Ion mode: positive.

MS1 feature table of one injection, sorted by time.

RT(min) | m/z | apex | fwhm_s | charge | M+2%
12.06 | 528.413 | 1.3e2 | 19 | - | -
12.06 | 498.401 | 7.6e1 | 24 | - | -
12.06 | 542.432 | 4.7e1 | 10 | - | -
12.09 | 366.332 | 5.6e1 | 3 | - | -
12.09 | 445.320 | 3.9e1 | 5 | - | -
12.12 | 186.967 | 7.0e1 | 6 | - | -
12.13 | 616.468 | 6.0e1 | 9 | - | -
12.14 | 573.437 | 4.1e1 | 14 | - | -
12.15 | 616.458 | 5.3e1 | 4 | - | -
12.18 | 572.438 | 8.9e1 | 26 | - | -
12.18 | 454.374 | 8.0e1 | 6 | - | -
12.18 | 401.295 | 4.4e1 | 5 | - | -
12.19 | 143.967 | 4.1e1 | 30 | - | -
12.19 | 335.283 | 7.5e1 | 21 | - | -
12.20 | 528.412 | 1.4e2 | 13 | - | -
12.20 | 542.430 | 5.5e1 | 10 | - | -
12.21 | 484.386 | 1.7e2 | 33 | - | -
12.21 | 379.309 | 6.9e1 | 18 | - | -
12.22 | 366.327 | 7.6e1 | 14 | - | -
12.23 | 186.968 | 7.5e1 | 5 | - | -
12.23 | 529.416 | 5.1e1 | 6 | - | -
12.24 | 440.360 | 1.5e2 | 25 | - | -
12.24 | 424.360 | 4.1e1 | 9 | - | -
12.24 | 467.357 | 3.8e1 | 8 | - | -
12.24 | 186.973 | 7.6e1 | 6 | - | -
12.25 | 401.290 | 5.6e1 | 7 | - | -
12.25 | 498.400 | 5.4e1 | 10 | 1 | -
12.25 | 485.388 | 5.3e1 | 14 | - | -
12.25 | 423.334 | 5.1e1 | 17 | - | -
12.26 | 336.300 | 4.7e1 | 8 | - | -
12.27 | 396.336 | 7.6e1 | 21 | 1 | -
12.27 | 380.335 | 4.7e1 | 6 | - | -
12.28 | 335.280 | 6.7e1 | 10 | - | -
12.29 | 410.351 | 8.1e1 | 24 | - | -
12.29 | 141.963 | 5.9e1 | 10 | - | -
12.35 | 484.388 | 8.2e1 | 25 | 1 | -
12.35 | 101.074 | 4.3e1 | 49 | - | -
12.41 | 528.407 | 6.0e1 | 3 | - | -
12.41 | 484.384 | 7.9e1 | 8 | - | -
12.43 | 556.438 | 4.2e1 | 4 | - | -
12.45 | 572.435 | 5.1e1 | 9 | - | -
12.46 | 440.360 | 6.3e1 | 5 | - | -
12.47 | 454.382 | 4.6e1 | 13 | - | -
12.48 | 396.339 | 4.3e1 | 16 | - | -
12.49 | 380.333 | 4.1e1 | 8 | - | -
12.50 | 512.415 | 5.3e1 | 11 | - | -
12.52 | 182.975 | 6.1e1 | 5 | - | -
12.52 | 186.962 | 4.5e1 | 4 | - | -
12.59 | 279.163 | 4.0e1 | 11 | - | -
12.60 | 528.409 | 6.3e1 | 11 | 1 | -
12.60 | 600.473 | 4.5e1 | 6 | - | -
12.62 | 512.408 | 5.2e1 | 6 | - | -
12.63 | 158.010 | 7.8e1 | 4 | - | -
12.63 | 141.965 | 5.7e1 | 25 | - | -
12.63 | 223.993 | 4.3e1 | 14 | - | -
12.63 | 115.971 | 3.8e1 | 6 | - | -
12.64 | 143.965 | 4.2e1 | 18 | - | -
12.66 | 149.028 | 1.2e2 | 27 | - | -
12.67 | 512.416 | 6.1e1 | 20 | - | -
12.67 | 366.328 | 4.2e1 | 5 | - | -
12.68 | 279.166 | 5.7e1 | 12 | - | -
12.70 | 528.412 | 5.0e1 | 14 | - | -
12.71 | 572.445 | 4.8e1 | 3 | - | -
12.72 | 184.991 | 8.1e1 | 46 | - | -
12.75 | 335.282 | 3.8e1 | 15 | - | -
12.76 | 440.357 | 5.7e1 | 10 | - | -
12.76 | 143.966 | 5.0e1 | 12 | - | -
12.76 | 205.091 | 3.8e1 | 17 | - | -
12.79 | 182.974 | 7.9e1 | 4 | - | -
12.79 | 600.466 | 4.1e1 | 7 | - | -
12.80 | 556.445 | 4.9e1 | 9 | 1 | -
12.82 | 424.364 | 4.2e1 | 12 | - | -
12.84 | 468.389 | 5.6e1 | 14 | - | -
12.85 | 410.355 | 4.9e1 | 11 | - | -
12.85 | 454.381 | 4.1e1 | 4 | - | -
12.85 | 424.371 | 4.2e1 | 6 | - | -
12.86 | 556.436 | 4.3e1 | 6 | - | -
12.89 | 113.969 | 5.4e1 | 40 | - | -
12.90 | 158.967 | 7.7e1 | 28 | - | -
12.97 | 468.385 | 5.1e1 | 23 | - | -
12.98 | 424.361 | 4.6e1 | 8 | - | -
12.98 | 141.964 | 4.5e1 | 3 | - | -
13.02 | 440.366 | 5.9e1 | 3 | - | -
13.02 | 366.327 | 3.8e1 | 4 | - | -
13.03 | 614.486 | 3.8e1 | 4 | 1 | -
13.05 | 186.976 | 7.3e1 | 13 | - | -
13.06 | 115.969 | 4.4e1 | 28 | - | -
13.07 | 182.971 | 8.1e1 | 22 | - | -
13.08 | 149.958 | 4.6e1 | 59 | - | -
13.09 | 140.999 | 5.0e1 | 5 | - | -
13.13 | 141.989 | 4.1e1 | 6 | - | -
13.14 | 158.010 | 5.1e1 | 3 | - | -
13.14 | 335.282 | 3.9e1 | 7 | - | -
13.17 | 440.363 | 6.0e1 | 20 | - | -
13.17 | 396.347 | 4.7e1 | 9 | - | -
13.18 | 154.976 | 4.8e1 | 5 | - | -
13.18 | 115.968 | 3.8e1 | 5 | - | -
13.20 | 512.403 | 4.8e1 | 5 | - | -
13.20 | 141.000 | 4.7e1 | 11 | - | -
13.20 | 410.364 | 4.6e1 | 6 | - | -
13.25 | 512.409 | 3.9e1 | 6 | - | -
13.26 | 165.990 | 4.1e1 | 3 | - | -
13.28 | 526.431 | 5.1e1 | 12 | - | -
13.30 | 570.456 | 4.7e1 | 26 | - | -
13.33 | 158.009 | 6.0e1 | 11 | - | -
13.34 | 410.359 | 6.3e1 | 10 | - | -
13.34 | 468.382 | 4.6e1 | 8 | - | -
13.34 | 335.286 | 3.8e1 | 10 | - | -
13.35 | 528.413 | 5.4e1 | 23 | - | -
13.35 | 572.436 | 4.1e1 | 15 | - | -
13.36 | 158.967 | 5.4e1 | 7 | - | -
13.37 | 158.970 | 6.1e1 | 7 | - | -
13.38 | 498.402 | 4.0e1 | 19 | - | -
13.39 | 182.972 | 1.0e2 | 14 | - | -
13.39 | 223.994 | 6.6e1 | 38 | - | -
13.39 | 366.327 | 3.8e1 | 5 | - | -
13.40 | 141.964 | 5.8e1 | 28 | - | -
13.42 | 512.412 | 3.8e1 | 9 | - | -
13.45 | 422.380 | 4.5e1 | 14 | - | -
13.46 | 658.515 | 4.9e1 | 6 | - | -
13.46 | 438.381 | 4.1e1 | 7 | - | -
13.47 | 182.970 | 8.7e1 | 6 | - | -
13.48 | 410.362 | 7.2e1 | 14 | - | -
13.48 | 528.420 | 6.2e1 | 5 | - | -
13.48 | 158.008 | 4.7e1 | 18 | - | -
13.49 | 182.967 | 9.7e1 | 3 | - | -
13.49 | 102.511 | 3.9e1 | 112 | - | -
13.50 | 158.971 | 5.4e1 | 4 | - | -
13.50 | 526.435 | 5.0e1 | 6 | 1 | -
13.50 | 165.992 | 4.8e1 | 29 | - | -
13.50 | 572.447 | 4.3e1 | 6 | - | -
13.50 | 223.994 | 7.1e1 | 14 | - | -
13.50 | 158.967 | 4.8e1 | 7 | - | -
13.50 | 396.344 | 4.7e1 | 4 | 1 | -
13.53 | 141.989 | 5.5e1 | 16 | - | -
13.53 | 468.395 | 4.8e1 | 11 | - | -
13.54 | 335.281 | 4.4e1 | 18 | - | -
13.54 | 408.369 | 4.1e1 | 6 | - | -
13.55 | 528.422 | 6.3e1 | 16 | - | -
13.57 | 424.379 | 4.8e1 | 7 | - | -
13.57 | 422.373 | 3.8e1 | 7 | - | -
13.59 | 614.478 | 5.1e1 | 5 | - | -
13.60 | 154.974 | 5.0e1 | 10 | - | -
13.60 | 366.323 | 4.2e1 | 14 | - | -
13.62 | 141.990 | 4.5e1 | 3 | - | -
13.63 | 158.970 | 5.6e1 | 7 | - | -
13.64 | 408.362 | 4.1e1 | 4 | - | -
13.64 | 422.380 | 3.9e1 | 7 | - | -
13.66 | 512.414 | 4.7e1 | 10 | - | -
13.67 | 396.339 | 5.2e1 | 5 | - | -
13.67 | 572.450 | 4.0e1 | 5 | 1 | -
13.69 | 158.967 | 4.5e1 | 3 | - | -
13.70 | 186.985 | 8.0e1 | 19 | - | -
13.71 | 149.957 | 4.5e1 | 13 | - | -
13.72 | 182.970 | 9.9e1 | 8 | - | -
13.72 | 572.463 | 4.6e1 | 4 | - | -
13.73 | 454.378 | 5.2e1 | 6 | - | -
13.74 | 366.330 | 3.8e1 | 4 | - | -
13.76 | 141.965 | 5.4e1 | 5 | - | -
13.78 | 438.391 | 6.5e1 | 9 | - | -
13.78 | 408.365 | 4.8e1 | 9 | - | -
13.78 | 834.607 | 5.6e1 | 38 | 1 | -
13.78 | 436.395 | 4.5e1 | 20 | - | -
13.79 | 746.560 | 9.5e1 | 12 | 1 | -
13.79 | 526.435 | 7.1e1 | 8 | - | -
13.79 | 482.407 | 6.0e1 | 12 | - | -
13.79 | 468.389 | 4.5e1 | 7 | - | -
13.81 | 572.452 | 5.5e1 | 16 | - | -
13.81 | 556.444 | 5.0e1 | 17 | - | -
13.84 | 658.508 | 1.1e2 | 15 | - | -
13.84 | 149.958 | 5.5e1 | 7 | - | -
13.84 | 450.412 | 4.8e1 | 13 | - | -
13.84 | 448.393 | 4.6e1 | 17 | - | -
13.85 | 760.581 | 3.9e1 | 11 | - | -
13.86 | 512.423 | 4.7e1 | 3 | - | -
13.87 | 440.369 | 6.6e1 | 7 | - | -
13.87 | 158.968 | 4.5e1 | 16 | - | -
13.88 | 186.981 | 8.0e1 | 6 | - | -
13.89 | 790.583 | 8.0e1 | 16 | - | -
13.89 | 452.413 | 6.5e1 | 9 | - | -
13.89 | 454.389 | 5.4e1 | 5 | - | -
13.89 | 427.392 | 4.1e1 | 16 | - | -
13.90 | 482.407 | 7.3e1 | 3 | - | -
13.90 | 243.891 | 4.5e1 | 37 | - | -
13.91 | 436.392 | 5.5e1 | 8 | - | -
13.91 | 439.396 | 3.8e1 | 5 | - | -
13.91 | 394.353 | 3.8e1 | 8 | - | -
13.93 | 746.559 | 1.1e2 | 30 | - | -
13.93 | 149.959 | 5.0e1 | 18 | - | -
13.93 | 145.959 | 4.0e1 | 12 | - | -
13.94 | 528.412 | 6.4e1 | 4 | - | -
13.94 | 422.378 | 4.9e1 | 13 | - | -
13.94 | 366.320 | 4.0e1 | 4 | - | -
13.94 | 702.532 | 1.2e2 | 25 | - | -
13.95 | 790.578 | 6.9e1 | 10 | 1 | -
13.97 | 182.970 | 1.2e2 | 14 | - | -
13.97 | 556.453 | 4.0e1 | 8 | - | -
13.99 | 421.359 | 4.3e1 | 15 | - | -
14.03 | 702.540 | 1.0e2 | 4 | 1 | -
14.03 | 445.125 | 9.5e1 | 7 | - | -
14.03 | 371.106 | 7.6e1 | 13 | - | -
14.03 | 450.411 | 6.4e1 | 14 | - | -
14.03 | 703.536 | 5.9e1 | 21 | - | -
14.03 | 463.136 | 5.1e1 | 7 | - | -
14.03 | 494.175 | 4.6e1 | 12 | - | -
14.03 | 223.067 | 3.9e1 | 9 | - | -
14.04 | 424.382 | 8.5e1 | 4 | - | -
14.04 | 186.983 | 8.0e1 | 4 | - | -
14.04 | 297.090 | 5.9e1 | 12 | - | -
14.05 | 440.367 | 6.5e1 | 9 | - | -
14.05 | 615.496 | 5.9e1 | 6 | - | -
14.05 | 426.412 | 5.2e1 | 14 | - | -
14.05 | 462.414 | 4.8e1 | 13 | - | -
14.05 | 446.122 | 4.8e1 | 7 | - | -
14.05 | 522.495 | 4.5e1 | 9 | - | -
14.05 | 412.400 | 4.1e1 | 8 | - | -
14.06 | 396.340 | 5.1e1 | 7 | - | -
14.06 | 498.404 | 4.4e1 | 8 | - | -
14.07 | 790.588 | 7.0e1 | 15 | - | -
14.07 | 154.972 | 5.3e1 | 4 | - | -
14.07 | 672.511 | 3.9e1 | 5 | - | -
14.08 | 410.362 | 7.3e1 | 23 | - | -
14.08 | 450.404 | 6.9e1 | 5 | - | -
14.08 | 512.420 | 4.6e1 | 5 | - | -
14.09 | 614.487 | 1.6e2 | 24 | - | -
14.09 | 482.402 | 9.8e1 | 4 | - | -
14.09 | 498.412 | 5.2e1 | 15 | - | -
14.11 | 658.510 | 1.4e2 | 31 | - | -
14.11 | 141.988 | 7.8e1 | 20 | - | -
14.11 | 424.382 | 7.4e1 | 4 | - | -
14.11 | 564.543 | 3.8e1 | 8 | - | -
14.11 | 445.122 | 8.0e1 | 4 | - | -
14.11 | 540.454 | 5.1e1 | 2 | - | -
14.11 | 463.135 | 4.9e1 | 5 | - | -
14.11 | 377.325 | 4.2e1 | 6 | - | -
14.11 | 616.460 | 3.9e1 | 8 | - | -
14.11 | 394.349 | 3.8e1 | 11 | - | -
14.12 | 662.229 | 4.9e1 | 10 | - | -
14.13 | 466.431 | 5.8e1 | 10 | - | -
14.14 | 702.539 | 1.0e2 | 6 | - | -
14.14 | 448.398 | 4.7e1 | 4 | - | -
14.14 | 550.532 | 4.0e1 | 3 | - | -
14.14 | 394.342 | 3.9e1 | 4 | - | -
14.15 | 396.349 | 5.6e1 | 6 | - | -
14.15 | 454.372 | 5.2e1 | 6 | - | -
14.15 | 592.579 | 4.5e1 | 4 | - | -
14.15 | 480.453 | 3.8e1 | 6 | - | -
14.16 | 408.365 | 6.8e1 | 16 | - | -
14.16 | 506.466 | 3.8e1 | 17 | - | -
14.16 | 678.249 | 4.2e1 | 4 | - | -
14.18 | 462.407 | 5.7e1 | 6 | - | -
14.19 | 424.379 | 7.8e1 | 5 | - | -
14.19 | 572.459 | 6.9e1 | 9 | - | -
14.19 | 436.395 | 5.8e1 | 25 | - | -
14.19 | 440.433 | 5.4e1 | 4 | - | -
14.19 | 154.976 | 4.0e1 | 5 | - | -
14.19 | 488.414 | 3.9e1 | 6 | - | -
14.20 | 661.227 | 1.0e2 | 10 | - | -
14.20 | 615.483 | 7.3e1 | 9 | - | -
14.20 | 440.360 | 6.7e1 | 3 | - | -
14.20 | 678.261 | 4.7e1 | 5 | - | -
14.20 | 366.325 | 4.5e1 | 18 | - | -
14.22 | 380.331 | 4.7e1 | 3 | - | -
14.22 | 538.530 | 4.3e1 | 12 | - | -
14.22 | 659.511 | 6.3e1 | 6 | - | -
14.23 | 570.460 | 1.4e2 | 47 | - | -
14.24 | 526.433 | 1.3e2 | 59 | 1 | -
14.24 | 702.534 | 9.1e1 | 19 | - | -
14.24 | 102.131 | 4.3e1 | 53 | - | -
14.24 | 509.407 | 3.8e1 | 7 | - | -
14.25 | 356.392 | 5.5e1 | 8 | - | -
14.25 | 542.438 | 5.3e1 | 10 | - | -
14.25 | 584.476 | 5.2e1 | 3 | - | -
14.25 | 566.562 | 4.9e1 | 21 | - | -
14.25 | 480.455 | 4.4e1 | 4 | - | -
14.25 | 703.523 | 4.0e1 | 2 | - | -
14.26 | 482.413 | 1.1e2 | 23 | - | -
14.26 | 540.454 | 5.6e1 | 9 | - | -
14.26 | 508.488 | 4.1e1 | 8 | - | -
14.26 | 504.451 | 4.1e1 | 2 | - | -
14.27 | 410.360 | 7.7e1 | 5 | - | -
14.27 | 572.447 | 6.1e1 | 5 | - | -
14.27 | 335.280 | 4.4e1 | 39 | - | -
14.27 | 672.527 | 4.3e1 | 14 | - | -
14.27 | 485.380 | 3.9e1 | 4 | - | -
14.29 | 454.441 | 5.2e1 | 4 | - | -
14.29 | 454.367 | 5.1e1 | 4 | - | -
14.29 | 480.449 | 4.7e1 | 5 | - | -
14.29 | 659.518 | 4.6e1 | 13 | - | -
14.29 | 144.988 | 3.8e1 | 6 | - | -
14.30 | 462.406 | 5.8e1 | 3 | - | -
14.30 | 550.529 | 4.9e1 | 5 | - | -
14.30 | 628.517 | 4.6e1 | 4 | - | -
14.31 | 410.364 | 7.6e1 | 6 | 1 | -
14.31 | 440.423 | 7.2e1 | 10 | - | -
14.31 | 615.494 | 5.8e1 | 5 | - | -
14.31 | 443.337 | 5.1e1 | 14 | - | -
14.31 | 661.232 | 4.7e1 | 6 | - | -
14.31 | 483.406 | 4.4e1 | 5 | - | -
14.31 | 590.563 | 4.2e1 | 11 | - | -
14.32 | 440.364 | 7.0e1 | 6 | - | -
14.32 | 115.969 | 5.6e1 | 78 | - | -
14.32 | 548.520 | 4.3e1 | 12 | - | -
14.32 | 394.351 | 4.2e1 | 6 | - | -
14.32 | 426.412 | 6.7e1 | 10 | - | -
14.32 | 571.467 | 6.6e1 | 36 | - | -
14.32 | 396.343 | 4.9e1 | 7 | - | -
14.32 | 506.474 | 4.5e1 | 7 | - | -
14.32 | 574.520 | 4.2e1 | 5 | - | -
14.32 | 477.416 | 4.0e1 | 8 | - | -
14.32 | 284.919 | 3.8e1 | 5 | - | -
14.33 | 520.479 | 5.2e1 | 11 | - | -
14.33 | 439.409 | 5.0e1 | 9 | - | -
14.33 | 527.434 | 5.0e1 | 18 | - | -
14.33 | 158.970 | 4.4e1 | 11 | - | -
14.33 | 145.960 | 4.2e1 | 13 | - | -
14.34 | 186.985 | 8.0e1 | 33 | - | -
14.34 | 488.425 | 5.0e1 | 5 | - | -
14.35 | 480.458 | 5.9e1 | 4 | - | -
14.36 | 564.549 | 4.6e1 | 4 | - | -
14.36 | 552.545 | 4.4e1 | 5 | - | -
14.36 | 703.536 | 3.8e1 | 11 | - | -
14.37 | 467.435 | 5.0e1 | 7 | - | -
14.38 | 424.383 | 8.3e1 | 22 | - | -
14.38 | 408.366 | 7.6e1 | 13 | - | -
14.38 | 494.469 | 4.8e1 | 3 | - | -
14.40 | 436.397 | 5.5e1 | 4 | - | -
14.40 | 550.528 | 5.3e1 | 4 | - | -
14.40 | 421.355 | 4.7e1 | 8 | - | -
14.41 | 528.421 | 8.5e1 | 39 | - | -
14.41 | 578.559 | 5.5e1 | 6 | - | -
14.41 | 566.548 | 4.7e1 | 4 | - | -
14.41 | 377.328 | 4.3e1 | 18 | - | -
14.42 | 592.578 | 4.6e1 | 8 | - | -
14.42 | 412.392 | 4.2e1 | 21 | - | -
14.43 | 366.324 | 5.0e1 | 7 | - | -
14.43 | 518.470 | 4.8e1 | 6 | - | -
14.43 | 468.453 | 7.4e1 | 4 | - | -
14.43 | 443.344 | 3.8e1 | 5 | - | -
14.44 | 438.400 | 1.3e2 | 26 | - | -
14.44 | 498.407 | 6.2e1 | 4 | - | -
14.44 | 508.488 | 5.6e1 | 3 | - | -
14.44 | 606.593 | 5.4e1 | 5 | - | -
14.44 | 463.408 | 4.2e1 | 6 | - | -
14.44 | 516.457 | 4.1e1 | 12 | - | -
14.44 | 505.459 | 3.8e1 | 14 | - | -
14.45 | 465.415 | 7.3e1 | 5 | - | -
14.45 | 141.964 | 5.5e1 | 21 | - | -
14.45 | 560.518 | 4.0e1 | 3 | - | -
14.45 | 379.307 | 3.9e1 | 9 | - | -
14.46 | 482.423 | 1.2e2 | 4 | - | -
14.46 | 426.410 | 7.3e1 | 19 | - | -
14.46 | 564.546 | 6.2e1 | 3 | - | -
14.46 | 396.344 | 5.5e1 | 16 | - | -
14.46 | 335.276 | 5.0e1 | 6 | - | -
14.47 | 492.462 | 9.0e1 | 4 | - | -
14.47 | 576.545 | 6.1e1 | 11 | - | -
14.47 | 335.284 | 5.2e1 | 7 | - | -
14.47 | 491.441 | 4.1e1 | 11 | - | -
14.48 | 474.407 | 4.8e1 | 29 | - | -
14.48 | 442.443 | 4.3e1 | 11 | - | -
14.49 | 518.463 | 5.7e1 | 4 | - | -
14.49 | 524.514 | 5.0e1 | 5 | - | -
14.49 | 478.440 | 1.1e2 | 19 | - | -
14.49 | 488.425 | 6.7e1 | 16 | 1 | -
14.49 | 529.429 | 4.6e1 | 10 | - | -
14.49 | 367.191 | 4.0e1 | 12 | - | -
14.50 | 141.989 | 7.3e1 | 20 | - | -
14.50 | 453.426 | 6.1e1 | 7 | - | -
14.50 | 428.419 | 4.6e1 | 3 | - | -
14.50 | 558.484 | 4.1e1 | 5 | - | -
14.51 | 440.364 | 6.4e1 | 7 | - | -
14.51 | 542.442 | 5.4e1 | 8 | - | -
14.52 | 448.398 | 5.3e1 | 3 | - | -
14.52 | 439.399 | 4.8e1 | 12 | - | -
14.52 | 604.578 | 4.4e1 | 16 | - | -
14.52 | 460.390 | 3.9e1 | 4 | - | -
14.52 | 158.968 | 3.9e1 | 12 | - | -
14.53 | 528.429 | 9.6e1 | 5 | - | -
14.53 | 550.536 | 6.6e1 | 10 | - | -
14.53 | 562.534 | 6.0e1 | 19 | - | -
14.53 | 746.557 | 5.6e1 | 5 | - | -
14.53 | 659.510 | 4.7e1 | 18 | - | -
14.53 | 503.435 | 4.7e1 | 10 | - | -
14.53 | 606.593 | 4.2e1 | 3 | - | -
14.54 | 493.453 | 4.6e1 | 6 | - | -
14.54 | 223.996 | 9.2e1 | 5 | - | -
14.54 | 479.438 | 6.0e1 | 21 | - | -
14.54 | 556.458 | 5.6e1 | 4 | - | -
14.54 | 516.453 | 5.4e1 | 4 | 1 | -
14.54 | 367.195 | 4.8e1 | 4 | - | -
14.55 | 464.427 | 1.2e2 | 24 | - | -
14.55 | 451.402 | 4.7e1 | 3 | - | -
14.55 | 632.612 | 4.6e1 | 7 | - | -
14.55 | 544.494 | 4.4e1 | 6 | - | -
14.56 | 425.391 | 3.9e1 | 12 | - | -
14.57 | 480.453 | 1.0e2 | 14 | - | -
14.57 | 518.475 | 6.7e1 | 5 | - | -
14.57 | 532.480 | 5.6e1 | 4 | - | -
14.57 | 546.493 | 4.7e1 | 3 | - | -
